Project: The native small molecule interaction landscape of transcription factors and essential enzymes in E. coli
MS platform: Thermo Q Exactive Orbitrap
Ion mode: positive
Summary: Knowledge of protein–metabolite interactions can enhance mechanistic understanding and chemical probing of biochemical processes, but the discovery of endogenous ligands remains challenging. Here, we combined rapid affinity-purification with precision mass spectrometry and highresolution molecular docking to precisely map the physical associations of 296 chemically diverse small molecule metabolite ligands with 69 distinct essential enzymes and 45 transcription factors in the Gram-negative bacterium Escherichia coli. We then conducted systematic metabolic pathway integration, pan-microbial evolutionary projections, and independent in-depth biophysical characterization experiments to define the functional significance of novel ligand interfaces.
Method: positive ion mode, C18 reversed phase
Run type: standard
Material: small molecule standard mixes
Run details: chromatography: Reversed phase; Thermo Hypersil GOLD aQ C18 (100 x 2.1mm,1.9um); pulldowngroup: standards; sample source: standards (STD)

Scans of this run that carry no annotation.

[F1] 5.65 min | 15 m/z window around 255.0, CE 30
x=51.941; ab=602 | x=55.055; ab=340 | x=57.071; ab=1000 | x=67.055; ab=425 | x=69.071; ab=564 | x=71.086; ab=427 | x=81.070; ab=733 | x=83.086; ab=495 | x=93.037; ab=291 | x=93.070; ab=267 | x=95.086; ab=687 | x=97.065; ab=265 | x=97.102; ab=327 | x=98.984; ab=361 | x=109.101; ab=485 | x=121.101; ab=339 | x=123.117; ab=269 | x=149.023; ab=507 | x=209.116; ab=362 | x=218.868; ab=456 | x=249.184; ab=337 | x=251.126; ab=281

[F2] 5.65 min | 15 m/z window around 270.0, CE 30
x=51.941; ab=390 | x=55.055; ab=308 | x=57.071; ab=1000 | x=67.055; ab=394 | x=69.071; ab=603 | x=71.086; ab=411 | x=81.070; ab=635 | x=83.086; ab=432 | x=85.102; ab=236 | x=88.076; ab=284 | x=93.037; ab=293 | x=93.070; ab=215 | x=95.086; ab=665 | x=97.065; ab=209 | x=97.101; ab=312 | x=107.085; ab=224 | x=109.101; ab=536 | x=123.117; ab=233 | x=218.868; ab=931 | x=219.871; ab=220 | x=220.885; ab=229 | x=236.878; ab=262

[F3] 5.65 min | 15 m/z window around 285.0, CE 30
x=51.941; ab=259 | x=55.055; ab=336 | x=57.071; ab=774 | x=67.055; ab=476 | x=69.071; ab=669 | x=71.086; ab=497 | x=81.070; ab=710 | x=83.086; ab=512 | x=93.037; ab=352 | x=93.070; ab=238 | x=95.086; ab=898 | x=97.101; ab=340 | x=107.086; ab=283 | x=109.101; ab=522 | x=121.101; ab=271 | x=123.117; ab=329 | x=135.117; ab=271 | x=149.023; ab=1000 | x=218.868; ab=560 | x=220.884; ab=258 | x=282.278; ab=260 | x=283.263; ab=765

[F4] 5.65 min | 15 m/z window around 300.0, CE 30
x=51.941; ab=261 | x=55.055; ab=289 | x=57.071; ab=816 | x=67.055; ab=348 | x=69.071; ab=542 | x=71.086; ab=511 | x=81.070; ab=583 | x=83.086; ab=440 | x=93.037; ab=1000 | x=93.070; ab=246 | x=95.086; ab=701 | x=97.102; ab=336 | x=107.086; ab=253 | x=109.101; ab=538 | x=121.102; ab=359 | x=123.117; ab=270 | x=133.101; ab=263 | x=149.023; ab=333 | x=218.868; ab=683 | x=236.878; ab=270 | x=286.047; ab=655 | x=299.061; ab=733

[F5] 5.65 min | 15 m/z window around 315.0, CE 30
x=57.071; ab=359 | x=61.011; ab=117 | x=67.055; ab=139 | x=69.071; ab=240 | x=71.086; ab=152 | x=75.027; ab=416 | x=77.042; ab=538 | x=79.022; ab=179 | x=81.070; ab=193 | x=83.086; ab=134 | x=91.058; ab=429 | x=93.037; ab=1000 | x=95.086; ab=233 | x=97.101; ab=197 | x=105.074; ab=144 | x=109.102; ab=207 | x=209.117; ab=514 | x=237.112; ab=475 | x=255.121; ab=143 | x=309.205; ab=173 | x=311.183; ab=110 | x=313.274; ab=129

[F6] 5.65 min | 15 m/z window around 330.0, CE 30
x=69.070; ab=31 | x=75.027; ab=378 | x=93.037; ab=1000 | x=94.036; ab=49 | x=95.016; ab=58 | x=95.034; ab=46 | x=325.292; ab=455 | x=326.294; ab=122

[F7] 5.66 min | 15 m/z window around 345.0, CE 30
x=57.071; ab=82 | x=59.032; ab=118 | x=61.011; ab=123 | x=67.055; ab=60 | x=69.071; ab=88 | x=71.086; ab=64 | x=73.047; ab=111 | x=75.027; ab=316 | x=77.042; ab=414 | x=79.021; ab=119 | x=81.070; ab=80 | x=83.086; ab=78 | x=91.058; ab=482 | x=93.037; ab=1000 | x=95.086; ab=72 | x=97.102; ab=76 | x=105.073; ab=155 | x=119.089; ab=63 | x=323.276; ab=101 | x=329.323; ab=682 | x=330.326; ab=212 | x=343.339; ab=89

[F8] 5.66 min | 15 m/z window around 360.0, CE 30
x=55.055; ab=80 | x=57.071; ab=110 | x=67.055; ab=111 | x=69.071; ab=135 | x=71.086; ab=76 | x=75.027; ab=219 | x=81.070; ab=186 | x=83.086; ab=124 | x=89.060; ab=85 | x=93.037; ab=1000 | x=95.086; ab=222 | x=97.102; ab=87 | x=107.053; ab=248 | x=107.086; ab=71 | x=109.102; ab=156 | x=121.101; ab=71 | x=195.122; ab=71 | x=323.276; ab=224 | x=324.279; ab=76 | x=339.270; ab=72 | x=345.318; ab=81 | x=355.307; ab=84

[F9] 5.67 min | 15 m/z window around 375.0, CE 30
x=57.071; ab=290 | x=67.055; ab=256 | x=69.070; ab=338 | x=71.086; ab=183 | x=75.027; ab=445 | x=81.070; ab=398 | x=83.086; ab=293 | x=89.060; ab=302 | x=91.058; ab=584 | x=93.037; ab=1000 | x=95.016; ab=305 | x=95.086; ab=385 | x=97.101; ab=181 | x=109.101; ab=445 | x=121.101; ab=172 | x=123.117; ab=212 | x=195.123; ab=245 | x=355.070; ab=217 | x=363.307; ab=322 | x=368.334; ab=193 | x=369.319; ab=193 | x=371.298; ab=174

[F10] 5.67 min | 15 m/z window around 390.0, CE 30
x=55.055; ab=50 | x=57.071; ab=135 | x=67.055; ab=37 | x=69.070; ab=352 | x=71.086; ab=147 | x=93.037; ab=64 | x=95.086; ab=52 | x=109.102; ab=39 | x=111.117; ab=76 | x=149.023; ab=1000 | x=150.027; ab=91 | x=167.034; ab=203 | x=167.055; ab=36 | x=173.132; ab=34 | x=197.201; ab=49 | x=279.159; ab=39 | x=385.288; ab=36 | x=389.267; ab=102

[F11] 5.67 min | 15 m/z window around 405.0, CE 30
x=55.055; ab=346 | x=57.071; ab=594 | x=67.055; ab=239 | x=69.071; ab=744 | x=71.086; ab=363 | x=81.070; ab=521 | x=83.086; ab=418 | x=85.102; ab=191 | x=93.037; ab=608 | x=95.086; ab=551 | x=97.101; ab=247 | x=101.060; ab=200 | x=107.053; ab=332 | x=107.086; ab=237 | x=109.101; ab=609 | x=123.117; ab=240 | x=149.023; ab=803 | x=169.035; ab=238 | x=171.014; ab=328 | x=185.029; ab=204 | x=191.117; ab=1000 | x=291.148; ab=435

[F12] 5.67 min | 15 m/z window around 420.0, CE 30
x=57.071; ab=565 | x=67.055; ab=123 | x=69.070; ab=253 | x=71.086; ab=1000 | x=81.070; ab=261 | x=83.086; ab=156 | x=85.102; ab=603 | x=89.060; ab=723 | x=93.037; ab=468 | x=95.086; ab=262 | x=109.101; ab=241 | x=119.086; ab=896 | x=127.148; ab=152 | x=133.086; ab=338 | x=149.023; ab=892 | x=171.014; ab=210 | x=185.029; ab=145 | x=207.092; ab=151 | x=239.148; ab=663 | x=301.140; ab=172 | x=407.338; ab=219 | x=414.301; ab=115

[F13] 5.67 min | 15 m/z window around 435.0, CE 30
x=57.071; ab=237 | x=67.055; ab=112 | x=69.070; ab=263 | x=71.086; ab=153 | x=81.070; ab=124 | x=83.086; ab=161 | x=89.060; ab=118 | x=90.977; ab=154 | x=93.037; ab=167 | x=95.086; ab=202 | x=98.984; ab=137 | x=109.101; ab=154 | x=123.117; ab=112 | x=149.023; ab=130 | x=171.014; ab=129 | x=180.081; ab=127 | x=207.092; ab=236 | x=235.098; ab=115 | x=291.148; ab=125 | x=429.260; ab=1000 | x=429.319; ab=370 | x=430.263; ab=299

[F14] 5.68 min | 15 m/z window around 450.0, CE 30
x=55.055; ab=152 | x=57.071; ab=319 | x=67.055; ab=140 | x=69.071; ab=205 | x=73.047; ab=171 | x=81.070; ab=248 | x=85.102; ab=140 | x=89.060; ab=222 | x=91.058; ab=326 | x=93.037; ab=529 | x=93.070; ab=140 | x=95.086; ab=365 | x=109.101; ab=204 | x=121.101; ab=153 | x=123.117; ab=137 | x=149.023; ab=424 | x=167.055; ab=196 | x=359.028; ab=140 | x=428.133; ab=1000 | x=429.138; ab=247 | x=445.159; ab=743 | x=450.320; ab=296

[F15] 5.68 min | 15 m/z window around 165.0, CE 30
x=51.941; ab=357 | x=56.943; ab=387 | x=72.045; ab=337 | x=72.938; ab=531 | x=81.070; ab=393 | x=89.071; ab=409 | x=90.948; ab=890 | x=95.049; ab=318 | x=95.086; ab=262 | x=104.964; ab=1000 | x=107.086; ab=346 | x=108.959; ab=270 | x=109.065; ab=520 | x=119.951; ab=240 | x=122.974; ab=942 | x=123.080; ab=406 | x=132.958; ab=821 | x=149.023; ab=572 | x=150.969; ab=411 | x=158.154; ab=310 | x=163.039; ab=968 | x=163.112; ab=419

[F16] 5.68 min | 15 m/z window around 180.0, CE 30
x=51.941; ab=750 | x=79.022; ab=563 | x=81.070; ab=573 | x=93.070; ab=467 | x=95.086; ab=661 | x=102.948; ab=498 | x=105.034; ab=726 | x=109.101; ab=474 | x=119.951; ab=703 | x=121.101; ab=465 | x=123.080; ab=831 | x=132.959; ab=917 | x=134.956; ab=664 | x=137.096; ab=401 | x=149.023; ab=895 | x=150.951; ab=1000 | x=152.966; ab=695 | x=159.013; ab=644 | x=163.977; ab=739 | x=168.961; ab=531 | x=173.079; ab=406 | x=177.956; ab=555

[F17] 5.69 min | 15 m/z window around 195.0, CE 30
x=55.055; ab=482 | x=57.071; ab=681 | x=67.055; ab=453 | x=69.071; ab=941 | x=74.097; ab=1000 | x=81.070; ab=532 | x=83.086; ab=541 | x=89.060; ab=696 | x=93.070; ab=429 | x=95.050; ab=557 | x=95.086; ab=810 | x=100.076; ab=406 | x=107.086; ab=564 | x=109.101; ab=445 | x=111.117; ab=468 | x=121.101; ab=541 | x=135.044; ab=783 | x=135.117; ab=444 | x=139.111; ab=526 | x=167.070; ab=528 | x=194.117; ab=946 | x=195.174; ab=477

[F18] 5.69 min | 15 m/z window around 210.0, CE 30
x=53.039; ab=259 | x=55.055; ab=272 | x=57.071; ab=707 | x=67.055; ab=350 | x=69.071; ab=401 | x=81.070; ab=532 | x=93.070; ab=290 | x=95.050; ab=607 | x=95.086; ab=611 | x=107.086; ab=440 | x=109.101; ab=464 | x=121.101; ab=315 | x=141.000; ab=792 | x=149.023; ab=1000 | x=158.027; ab=581 | x=177.956; ab=302 | x=186.969; ab=310 | x=192.961; ab=262 | x=201.024; ab=327 | x=202.964; ab=979 | x=209.116; ab=358 | x=209.153; ab=383

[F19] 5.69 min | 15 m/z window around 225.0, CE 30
x=55.055; ab=120 | x=57.071; ab=212 | x=58.066; ab=150 | x=69.071; ab=158 | x=79.055; ab=148 | x=81.070; ab=177 | x=83.086; ab=117 | x=90.977; ab=187 | x=93.070; ab=399 | x=95.050; ab=268 | x=95.086; ab=223 | x=109.102; ab=157 | x=121.065; ab=146 | x=121.101; ab=128 | x=141.000; ab=224 | x=165.055; ab=210 | x=192.962; ab=115 | x=219.046; ab=129 | x=222.112; ab=177 | x=223.061; ab=130 | x=224.128; ab=598 | x=225.043; ab=1000

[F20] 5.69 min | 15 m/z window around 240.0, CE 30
x=55.055; ab=154 | x=57.071; ab=709 | x=58.066; ab=947 | x=67.055; ab=173 | x=69.071; ab=252 | x=71.086; ab=257 | x=76.040; ab=1000 | x=81.070; ab=408 | x=83.086; ab=167 | x=89.060; ab=169 | x=93.037; ab=146 | x=95.086; ab=343 | x=107.086; ab=167 | x=109.101; ab=196 | x=121.101; ab=178 | x=123.117; ab=358 | x=194.096; ab=226 | x=208.883; ab=257 | x=218.868; ab=206 | x=226.893; ab=821 | x=235.169; ab=367 | x=237.079; ab=466

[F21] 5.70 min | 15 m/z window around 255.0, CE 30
x=51.941; ab=587 | x=55.055; ab=406 | x=57.071; ab=1000 | x=67.055; ab=467 | x=69.071; ab=615 | x=71.086; ab=476 | x=81.070; ab=875 | x=83.086; ab=542 | x=93.037; ab=281 | x=95.086; ab=885 | x=97.102; ab=396 | x=98.984; ab=393 | x=107.086; ab=287 | x=109.101; ab=660 | x=111.044; ab=280 | x=121.102; ab=340 | x=123.117; ab=353 | x=149.023; ab=933 | x=209.117; ab=553 | x=218.867; ab=560 | x=249.185; ab=951 | x=251.127; ab=282

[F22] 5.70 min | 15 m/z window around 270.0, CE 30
x=51.941; ab=415 | x=55.055; ab=351 | x=57.071; ab=1000 | x=67.055; ab=320 | x=69.071; ab=496 | x=71.086; ab=613 | x=81.070; ab=593 | x=83.086; ab=501 | x=85.102; ab=314 | x=88.076; ab=360 | x=89.060; ab=223 | x=93.037; ab=294 | x=93.070; ab=211 | x=95.086; ab=663 | x=97.102; ab=295 | x=106.086; ab=204 | x=109.101; ab=506 | x=121.101; ab=235 | x=123.117; ab=264 | x=218.868; ab=918 | x=219.871; ab=255 | x=236.878; ab=245

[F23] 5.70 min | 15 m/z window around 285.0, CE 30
x=51.941; ab=297 | x=55.055; ab=461 | x=57.071; ab=920 | x=67.055; ab=452 | x=69.071; ab=606 | x=71.086; ab=516 | x=81.070; ab=876 | x=83.086; ab=604 | x=89.060; ab=322 | x=93.037; ab=420 | x=93.070; ab=287 | x=95.086; ab=1000 | x=97.101; ab=316 | x=109.102; ab=639 | x=121.101; ab=315 | x=123.117; ab=285 | x=135.117; ab=324 | x=149.023; ab=913 | x=218.868; ab=673 | x=220.884; ab=326 | x=282.278; ab=313 | x=283.262; ab=742

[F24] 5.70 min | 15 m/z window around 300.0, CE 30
x=55.055; ab=264 | x=57.071; ab=743 | x=67.055; ab=436 | x=69.071; ab=563 | x=71.086; ab=324 | x=75.027; ab=222 | x=81.070; ab=625 | x=83.086; ab=446 | x=93.037; ab=1000 | x=95.086; ab=688 | x=97.102; ab=227 | x=107.086; ab=237 | x=109.101; ab=620 | x=121.101; ab=237 | x=123.081; ab=267 | x=123.117; ab=287 | x=133.101; ab=246 | x=149.023; ab=229 | x=218.868; ab=656 | x=286.046; ab=728 | x=297.236; ab=475 | x=299.061; ab=669

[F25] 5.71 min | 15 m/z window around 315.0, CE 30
x=57.071; ab=429 | x=69.071; ab=219 | x=71.086; ab=216 | x=75.027; ab=301 | x=77.042; ab=438 | x=79.022; ab=146 | x=81.070; ab=205 | x=83.086; ab=156 | x=89.060; ab=159 | x=91.058; ab=417 | x=93.037; ab=1000 | x=95.086; ab=283 | x=97.102; ab=155 | x=105.074; ab=131 | x=109.101; ab=187 | x=123.117; ab=134 | x=209.117; ab=536 | x=237.112; ab=441 | x=255.122; ab=185 | x=309.203; ab=188 | x=311.186; ab=135 | x=313.274; ab=176

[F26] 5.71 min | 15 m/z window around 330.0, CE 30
x=75.027; ab=378 | x=93.037; ab=1000 | x=94.036; ab=49 | x=95.016; ab=56 | x=95.034; ab=32 | x=325.292; ab=451 | x=326.294; ab=124

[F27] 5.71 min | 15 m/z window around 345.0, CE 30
x=57.071; ab=97 | x=59.032; ab=116 | x=61.011; ab=146 | x=67.055; ab=74 | x=69.071; ab=91 | x=73.047; ab=94 | x=75.027; ab=312 | x=77.042; ab=407 | x=79.022; ab=122 | x=81.070; ab=76 | x=83.086; ab=82 | x=91.058; ab=451 | x=93.037; ab=1000 | x=95.086; ab=73 | x=97.101; ab=93 | x=105.073; ab=167 | x=119.089; ab=63 | x=323.276; ab=121 | x=329.323; ab=593 | x=330.326; ab=157 | x=341.289; ab=63 | x=343.339; ab=73

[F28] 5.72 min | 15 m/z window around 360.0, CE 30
x=55.055; ab=88 | x=57.071; ab=199 | x=67.055; ab=90 | x=69.070; ab=141 | x=71.086; ab=97 | x=75.027; ab=250 | x=81.070; ab=184 | x=83.086; ab=100 | x=89.060; ab=156 | x=93.037; ab=1000 | x=93.070; ab=70 | x=95.086; ab=194 | x=97.101; ab=88 | x=107.052; ab=229 | x=109.101; ab=126 | x=121.101; ab=66 | x=123.117; ab=66 | x=195.123; ab=72 | x=323.276; ab=208 | x=324.279; ab=60 | x=339.272; ab=78 | x=345.319; ab=70

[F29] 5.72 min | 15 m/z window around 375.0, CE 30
x=55.055; ab=176 | x=57.071; ab=320 | x=67.055; ab=176 | x=69.071; ab=250 | x=71.086; ab=160 | x=73.047; ab=173 | x=75.027; ab=234 | x=81.070; ab=375 | x=83.086; ab=186 | x=89.060; ab=296 | x=91.058; ab=615 | x=93.037; ab=1000 | x=95.016; ab=310 | x=95.086; ab=375 | x=97.102; ab=206 | x=107.086; ab=166 | x=109.101; ab=305 | x=123.117; ab=186 | x=355.070; ab=202 | x=363.307; ab=486 | x=368.335; ab=253 | x=369.321; ab=189

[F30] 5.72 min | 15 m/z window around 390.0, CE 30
x=55.055; ab=60 | x=57.071; ab=142 | x=67.055; ab=44 | x=69.070; ab=245 | x=71.086; ab=131 | x=81.070; ab=73 | x=83.086; ab=44 | x=93.037; ab=79 | x=95.086; ab=79 | x=109.101; ab=46 | x=111.117; ab=65 | x=123.117; ab=47 | x=133.065; ab=46 | x=149.023; ab=1000 | x=150.027; ab=79 | x=167.034; ab=194 | x=167.054; ab=68 | x=169.035; ab=48 | x=197.201; ab=71 | x=377.352; ab=42 | x=385.287; ab=66 | x=389.268; ab=83
